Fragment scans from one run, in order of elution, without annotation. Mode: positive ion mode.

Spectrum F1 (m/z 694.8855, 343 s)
131.0708:16 133.0852:100 166.0913:20 177.1088:62 180.1014:18 221.1325:19 229.1497:17 239.1440:25 243.1252:24 261.1312:19 263.1363:18 267.1719:16 331.1688:17 345.1378:24 349.1760:24 350.1522:18 361.1873:18 393.2027:16 437.2359:29 440.2678:16 467.1464:19 481.2547:26 525.2759:29 530.2591:17 551.2969:17 569.3170:16 613.3351:39 657.3605:29

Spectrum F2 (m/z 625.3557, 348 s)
133.0847:14 164.0698:13 180.1008:15 200.1103:9 301.1534:22 303.1700:27 330.1406:9 344.1718:23 377.1594:13 394.2105:14 422.2411:24 423.2513:25 424.2574:17 468.2487:41 469.2542:12 473.2145:9 477.9930:14 484.2489:14 510.1573:10 540.0070:17 541.0071:12 591.3128:11 592.3251:16 593.3373:23 594.3353:9 594.3442:17 622.0281:100 623.0325:40

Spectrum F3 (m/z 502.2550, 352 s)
94.8748:20 138.1083:24 155.0839:21 182.1192:25 185.1312:22 194.0824:18 228.0942:19 233.1564:31 261.1122:19 265.1009:18 273.1205:17 275.1786:19 286.1323:19 288.1477:18 288.7971:17 301.1447:18 309.6761:20 331.1333:29 332.1304:19 345.1423:100 346.1006:19 347.1585:56 348.1621:21 359.1573:32 361.1538:20 375.1561:22 468.3118:19 484.2385:29

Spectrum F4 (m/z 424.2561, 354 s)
86.0487:13 111.0818:14 136.1206:12 138.0639:12 159.0812:13 162.0508:12 169.1053:18 172.0748:13 174.0936:13 189.1070:13 212.1017:13 225.1423:25 241.1725:23 252.0779:13 259.1415:13 280.0979:12 285.0867:12 285.1611:30 286.1552:12 299.1779:20 300.1830:100 301.1877:36 302.1794:18 320.0811:13 331.1268:12 337.2145:19 367.1653:19 398.2336:12

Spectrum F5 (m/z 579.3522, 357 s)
121.0643:18 126.0896:12 129.1053:18 140.1104:12 166.0042:13 175.0836:16 201.1251:16 282.1306:12 299.1745:14 300.1789:44 309.1410:14 343.1622:12 350.2120:14 371.1518:16 395.2177:14 408.2199:23 422.2433:100 423.2483:91 424.2574:31 424.3069:13 425.2529:17 436.1691:14 489.2025:16 543.1626:12 547.3279:26 577.3194:12 577.3670:14 579.3568:16

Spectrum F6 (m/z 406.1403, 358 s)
163.0416:5 166.0885:5 188.0914:5 206.0371:9 206.0833:8 207.0929:5 208.0560:12 218.0776:5 220.0526:5 232.0649:5 238.0605:8 245.0682:5 247.0820:5 248.0414:5 263.0813:100 263.1331:5 264.0847:27 277.1348:8 281.0932:21 282.0975:5 291.0765:18 294.0786:5 294.0998:5 309.0881:18 310.0892:11 334.0955:6 334.1235:6 406.1368:7

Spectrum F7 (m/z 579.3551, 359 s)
136.0763:8 155.0725:12 233.0835:7 279.1270:9 283.1967:7 287.0701:7 300.1830:13 338.1676:8 348.1381:7 363.2294:11 363.6703:7 377.1397:7 379.2039:7 394.2175:16 395.2091:9 414.1491:9 422.2407:100 423.2493:72 424.2519:53 425.2634:8 455.1818:7 479.7584:8 504.2355:9 547.3240:26 548.3290:16 563.1666:10 577.3414:14 579.3535:15

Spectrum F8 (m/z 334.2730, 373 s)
91.0595:17 94.0654:12 95.0880:15 110.0998:12 122.0604:14 125.0675:16 136.9318:12 138.0896:12 145.0985:18 147.1060:13 151.0522:15 151.0913:12 159.1364:14 176.1084:12 195.0074:14 197.0808:12 200.0977:13 242.1065:18 242.2115:100 242.2550:17 243.2165:18 243.2499:12 264.1375:12 278.1021:13 279.1638:16 285.1639:12 301.0895:11 334.2774:100

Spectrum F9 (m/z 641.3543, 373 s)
108.0853:12 148.0760:9 150.0909:42 166.0859:21 168.1030:44 169.0969:9 180.1057:12 181.0480:8 189.1050:10 198.1122:8 209.0968:9 210.1111:35 231.1460:10 232.1529:8 233.1759:8 273.1623:23 275.1739:38 276.1777:13 291.1699:100 292.1724:16 293.1844:34 294.1840:9 301.1551:9 303.1689:9 323.1972:9 335.1936:18 500.2292:12 608.2988:7

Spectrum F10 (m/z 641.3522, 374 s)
120.0786:10 150.0919:60 151.0939:12 166.0878:34 168.1019:37 169.1014:10 194.0788:9 198.1126:9 209.0987:9 210.1100:22 273.1570:42 274.1597:9 275.1399:9 275.1749:37 276.1776:16 291.1704:100 292.1719:24 293.1828:19 303.1704:18 323.1955:9 333.1843:9 335.1941:11 359.1584:10 466.2275:9 482.2296:10 485.2470:12 615.2891:9 639.3354:10

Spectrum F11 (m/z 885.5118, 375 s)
199.1820:8 221.1508:5 271.0783:8 273.1256:7 343.1642:13 355.0879:5 371.1572:5 377.1553:6 466.2399:7 468.2470:8 538.3279:6 585.8058:5 591.3202:11 593.3372:5 595.3522:9 596.3586:7 652.3776:5 654.2509:6 704.6318:5 713.2322:5 749.7764:5 759.3997:6 760.4282:21 761.4379:6 761.4816:6 881.4989:6 883.4852:14 885.5154:100

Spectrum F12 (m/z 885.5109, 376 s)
136.0766:4 152.0775:4 154.1632:4 205.0984:5 211.0607:4 287.1544:4 315.1428:5 343.1633:8 344.1702:5 362.2086:4 399.1066:4 439.1801:4 467.2369:5 468.2543:8 470.2581:4 477.1064:4 565.2867:4 567.3254:4 582.1647:4 591.3239:12 592.3145:6 593.3276:4 635.3834:5 750.7999:4 760.4237:19 761.4272:6 883.4909:12 885.5131:100

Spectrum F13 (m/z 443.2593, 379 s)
113.0597:10 126.0932:19 132.0852:11 134.0989:10 138.0522:10 144.0386:10 152.0668:17 156.0744:11 164.0697:11 168.1022:18 180.0993:24 203.1770:11 214.0980:10 217.1628:10 222.0407:16 243.1840:10 249.0904:10 260.1675:13 287.1123:14 299.1678:15 301.1524:14 312.1891:11 337.1414:13 339.9979:11 343.1651:100 350.2214:12 372.2149:10 375.0582:11

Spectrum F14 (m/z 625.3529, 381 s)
125.9917:12 147.0928:7 174.0461:7 180.1045:12 196.0979:7 235.1334:7 301.1565:14 331.1585:8 343.1737:8 413.9686:7 436.0656:7 445.2495:7 455.9897:9 468.2484:16 475.9885:12 477.9864:7 483.2284:9 484.2494:8 540.0079:14 558.0173:8 565.0127:7 593.3277:9 594.3409:8 597.2246:7 607.3170:10 612.2949:7 622.0264:100 623.0331:17

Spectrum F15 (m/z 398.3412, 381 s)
109.1025:12 122.0625:11 129.1031:9 130.9662:9 133.1049:9 142.0488:9 161.0906:14 163.1305:9 166.0872:10 167.0713:10 171.1138:9 175.1440:10 219.1151:9 223.0251:9 229.0919:10 250.1173:11 253.1949:13 259.0641:18 267.1581:10 273.1256:9 286.1378:9 291.1801:12 296.0097:11 313.2069:11 333.1567:10 337.1267:11 366.0738:10 398.3424:100

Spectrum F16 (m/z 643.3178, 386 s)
150.0886:19 166.0882:26 168.0999:21 180.1024:30 207.1087:14 210.0537:13 210.1133:24 275.1807:22 291.1748:35 293.1862:21 301.1632:22 303.1694:55 304.1750:13 326.1588:12 335.1386:46 335.1989:19 345.1440:13 375.1377:41 376.1358:15 395.1590:13 422.2337:12 450.1852:15 456.2239:13 470.2630:13 500.2203:100 501.2263:29 518.2428:13 643.3089:20

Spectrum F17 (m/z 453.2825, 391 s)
147.1132:8 149.0999:10 161.0532:8 168.1017:9 187.0651:8 209.0627:8 229.0829:8 243.0476:8 246.1564:7 269.1913:8 271.1582:9 272.1974:8 279.0508:8 291.1655:8 295.2334:8 301.1511:9 303.1555:8 305.0586:8 325.1329:8 326.1552:8 345.1844:12 351.1682:8 351.2483:9 361.1036:8 364.1254:8 375.2478:10 420.0682:8 453.2813:100

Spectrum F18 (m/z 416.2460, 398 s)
94.0807:13 125.1141:12 131.0467:13 145.1064:20 149.0597:15 158.1003:16 163.0441:12 184.1155:46 191.0745:18 205.1660:12 213.1043:12 218.1296:15 222.0139:12 222.0672:15 224.1115:23 230.1212:100 231.1245:27 237.0973:15 242.1149:23 275.1759:12 277.2104:14 281.2332:17 282.1473:14 288.1309:17 303.0837:16 303.2454:13 314.2102:16 413.4656:12

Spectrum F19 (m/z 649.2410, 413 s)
187.0347:10 196.0992:10 213.0777:10 217.0977:10 262.0981:12 267.1171:10 285.1194:11 297.7008:11 308.6756:12 328.0633:10 340.0923:11 359.0724:16 359.2101:14 368.1752:11 375.2130:11 382.0067:10 406.6502:10 439.5247:11 443.0741:10 465.1970:13 480.1623:16 482.6701:10 506.1337:15 523.1394:20 524.1539:100 525.1557:47 526.1528:12 618.4124:10

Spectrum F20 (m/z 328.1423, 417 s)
97.0653:14 97.9928:13 124.1199:14 133.0306:12 159.0860:13 199.1145:13 201.0904:13 202.0316:28 208.1016:18 215.1077:30 216.0434:14 218.1127:12 223.1169:12 229.1025:13 231.0786:13 232.1134:16 238.1126:60 239.1137:18 245.1221:26 246.1199:27 253.1598:12 254.0979:13 268.1187:100 269.1222:12 269.1349:13 269.1445:21 298.1338:60 299.1400:18

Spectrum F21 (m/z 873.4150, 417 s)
146.1118:13 159.0885:20 205.0938:15 265.0942:13 291.1746:16 303.1414:15 303.1656:15 313.1167:13 316.1843:14 334.1839:13 337.1592:16 355.1535:16 365.1574:13 415.7036:13 476.1685:15 523.1517:13 539.6194:15 571.2255:13 582.8117:14 618.7891:15 639.2533:13 661.2715:14 675.2893:17 705.5389:14 748.3350:23 749.3339:20 800.2755:14 873.4174:100

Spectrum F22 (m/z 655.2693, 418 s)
119.0875:23 137.0194:20 140.0726:22 171.1190:16 208.1453:16 224.0829:16 241.9361:17 246.1436:15 262.9721:17 280.0309:15 290.1631:21 340.0965:16 349.2112:15 355.1264:19 394.2644:19 404.7051:18 408.6897:15 411.2413:17 458.1251:23 495.6972:16 524.4437:16 553.2219:18 567.2491:17 571.7461:18 584.4012:17 611.2421:16 612.2753:16 655.2731:100

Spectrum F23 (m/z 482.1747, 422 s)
189.0821:13 191.1512:9 204.0975:10 215.1125:9 217.1009:13 244.1205:12 250.1419:10 254.1139:10 256.1209:16 257.1346:39 258.1420:28 259.1507:11 270.1323:11 271.1436:17 272.1526:14 282.1434:11 300.1486:26 301.1603:12 317.0293:9 354.0976:9 367.1730:12 375.2268:9 376.1322:10 402.1823:12 404.1942:21 413.1337:10 446.1570:10 482.1738:100

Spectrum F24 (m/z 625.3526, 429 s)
74.0151:11 119.0897:12 148.1637:10 182.1178:11 254.9252:11 271.1332:11 297.1210:13 303.1686:12 325.1041:15 331.1518:13 333.1522:16 333.2545:12 393.9727:18 413.9781:10 434.7381:12 457.9840:10 468.2440:36 476.9933:13 477.9843:15 480.2215:10 506.0985:10 540.0163:25 541.0119:13 543.2506:14 593.3280:11 622.0284:100 622.1088:10 623.0333:68

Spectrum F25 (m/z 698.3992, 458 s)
145.1186:3 186.1029:2 256.0903:2 266.2258:2 286.1444:7 308.1247:35 309.1250:6 309.1858:2 318.1557:3 321.1338:3 326.1296:4 382.1429:3 390.1776:2 398.3675:3 406.1414:2 409.3203:2 410.2474:3 411.1441:3 411.3134:3 412.2755:2 413.1698:3 413.2647:100 414.2713:22 415.2764:6 416.2785:3 456.2417:2 560.1882:2 564.4526:2

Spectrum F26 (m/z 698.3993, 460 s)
118.0895:5 119.0917:6 132.9319:5 133.0648:5 135.0417:7 146.0996:5 167.0736:5 180.0998:10 184.0996:5 201.0580:7 241.1296:5 260.1750:5 286.1405:15 289.1548:8 306.1873:5 308.1254:62 309.1276:14 326.1368:7 368.1411:5 392.3167:5 396.3032:5 411.2461:10 413.2639:100 414.2674:35 415.2777:21 423.3860:5 472.1039:5 563.2783:6

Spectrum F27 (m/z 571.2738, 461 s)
135.0436:6 201.0547:36 202.0577:5 286.1434:100 287.1467:18 288.1480:3

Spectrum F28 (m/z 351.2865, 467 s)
133.1008:16 137.0427:18 137.1102:12 149.0651:11 149.1413:13 161.1306:20 174.1354:15 175.0757:12 177.1305:13 191.1844:13 193.0414:12 215.1841:12 221.0967:12 221.1913:12 228.0910:14 234.9200:12 251.0517:11 259.1407:14 273.2240:13 291.9402:11 304.1321:12 305.1660:12 308.1219:26 309.1383:12 329.0584:11 345.2407:13 349.2722:17 351.2861:100

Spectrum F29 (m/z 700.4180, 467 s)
124.0821:2 188.1022:2 190.8245:3 191.1083:3 201.0536:6 210.0885:2 286.1433:11 308.1252:100 309.1270:19 310.1223:4 311.6834:3 323.0322:2 326.1367:5 351.2827:5 357.2744:4 377.2241:3 381.2174:3 397.2724:3 398.2706:2 413.2655:26 414.2700:7 415.2818:16 416.2824:4 417.1862:2 421.3154:3 432.2920:3 601.8187:3 629.7403:3

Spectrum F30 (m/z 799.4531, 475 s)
261.1848:2 290.3061:2 299.1256:2 309.2558:5 331.1416:2 355.2640:9 373.2740:23 374.2779:7 376.7119:2 391.2839:16 392.2908:10 408.2390:2 409.1760:65 410.1768:22 410.2494:2 410.7666:4 411.1879:5 411.2497:9 413.2667:100 414.2720:11 417.2161:2 431.2781:5 431.3311:2 454.2810:3 474.2457:3 605.3875:2

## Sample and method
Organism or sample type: Homo sapiens
Mass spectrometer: maXis
Study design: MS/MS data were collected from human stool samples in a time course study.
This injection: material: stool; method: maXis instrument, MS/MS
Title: Human Stool Study from Human Stool
Keywords: Human, Time Course, Stool
